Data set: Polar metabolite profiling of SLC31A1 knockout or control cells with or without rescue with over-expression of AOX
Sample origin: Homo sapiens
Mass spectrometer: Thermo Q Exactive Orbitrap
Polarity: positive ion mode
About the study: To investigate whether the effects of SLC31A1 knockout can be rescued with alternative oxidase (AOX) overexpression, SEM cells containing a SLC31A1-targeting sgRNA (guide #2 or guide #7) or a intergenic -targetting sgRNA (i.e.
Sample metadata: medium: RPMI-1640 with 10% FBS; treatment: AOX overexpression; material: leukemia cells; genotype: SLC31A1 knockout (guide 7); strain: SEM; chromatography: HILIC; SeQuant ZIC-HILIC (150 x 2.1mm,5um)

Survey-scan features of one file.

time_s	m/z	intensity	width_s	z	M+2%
514	294.109	2.9e5	10	-	-
514	133.063	2.5e5	13	-	-
514	164.091	2.4e5	24	-	-
514	255.109	2.2e5	30	-	-
514	568.148	1.1e5	10	-	-
514	290.134	9.9e4	15	-	-
514	377.070	8.9e4	31	-	-
514	342.091	7.9e4	10	-	-
514	371.040	7.6e4	13	-	-
514	542.171	7.3e4	9	-	-
514	143.154	7.1e4	27	-	-
514	510.144	6.5e4	6	-	-
514	161.165	5.7e4	16	-	-
516	175.072	1.9e5	12	-	-
516	133.074	1.6e5	13	-	-
516	123.040	1.1e5	27	-	-
516	213.160	9.8e4	34	-	-
516	288.055	8.2e4	12	-	-
516	250.988	5.0e4	19	-	-
517	251.124	3.6e5	13	-	-
517	135.096	3.2e5	12	-	-
517	463.088	1.5e5	16	-	-
517	128.143	1.5e5	40	-	-
517	375.197	1.1e5	12	-	-
517	205.118	7.7e4	7	-	-
517	342.128	6.6e4	18	-	-
517	152.071	5.9e4	13	-	-
519	280.092	2.8e5	9	-	-
519	132.072	1.8e5	19	-	-
519	164.067	1.7e5	31	-	-
519	688.107	1.3e5	7	-	-
519	287.076	9.6e4	19	-	-
519	526.140	5.8e4	9	-	-
520	259.107	2.3e5	13	-	-
520	98.983	1.1e5	25	-	-
520	172.133	9.7e4	36	-	-
520	165.081	8.5e4	7	-	-
520	207.098	8.2e4	10	-	-
520	71.073	7.8e4	7	-	-
522	125.000	3.6e5	15	-	-
522	246.108	2.3e5	34	-	-
522	188.103	2.1e5	18	-	-
522	480.115	1.5e5	19	-	-
522	86.096	1.1e5	9	-	-
522	119.045	1.0e5	18	-	-
522	131.082	9.5e4	13	-	-
522	154.061	8.3e4	39	-	-
522	250.105	5.8e4	10	-	-
523	373.053	3.5e5	10	-	-
523	208.082	2.8e5	22	-	-
523	367.037	2.3e5	18	-	-
523	315.069	1.9e5	19	-	-
523	398.128	1.6e5	73	-	-
523	396.112	1.2e5	62	-	-
523	95.060	6.8e4	33	-	-
525	296.097	4.1e5	43	-	-
525	368.098	3.7e5	9	-	-
525	232.043	3.1e5	22	-	-
525	276.090	3.0e5	31	-	-
525	148.004	2.9e5	21	-	-
525	261.060	2.5e5	19	-	-
525	333.064	2.3e5	36	-	-
525	362.107	2.1e5	24	-	-
525	337.094	2.0e5	37	-	-
525	201.051	1.8e5	16	-	-
525	230.027	1.7e5	22	-	-
525	320.108	1.7e5	116	-	-
525	279.070	1.6e5	24	-	-
525	438.094	1.4e5	27	-	-
525	350.107	1.2e5	39	-	-
525	242.066	1.2e5	27	-	-
525	227.055	1.0e5	24	-	-
525	229.129	1.0e5	24	-	-
525	429.123	9.6e4	22	-	-
525	513.146	9.4e4	18	-	-
525	334.123	8.8e4	34	-	-
525	432.123	8.7e4	10	-	-
525	334.112	8.5e4	10	-	-
525	257.066	8.1e4	21	-	-
525	343.112	7.6e4	9	-	-
526	399.011	3.2e5	22	-	-
526	773.069	2.4e5	7	-	-
526	523.048	1.9e5	10	-	-
526	181.097	1.8e5	33	-	-
526	335.015	1.8e5	15	-	-
526	404.128	1.7e5	83	-	-
526	289.054	1.7e5	36	-	-
526	126.017	1.6e5	9	-	-
526	284.097	1.5e5	37	-	-
526	126.027	1.2e5	10	-	-
526	433.330	1.1e5	57	-	-
526	364.134	9.7e4	30	-	-
526	140.034	9.5e4	12	-	-
526	360.091	9.1e4	10	-	-
526	449.049	8.5e4	9	-	-
526	290.087	8.3e4	28	-	-
528	127.025	4.3e5	15	-	-
528	319.063	3.7e5	24	-	-
528	264.071	2.5e5	21	-	-
528	501.065	2.2e5	9	-	-
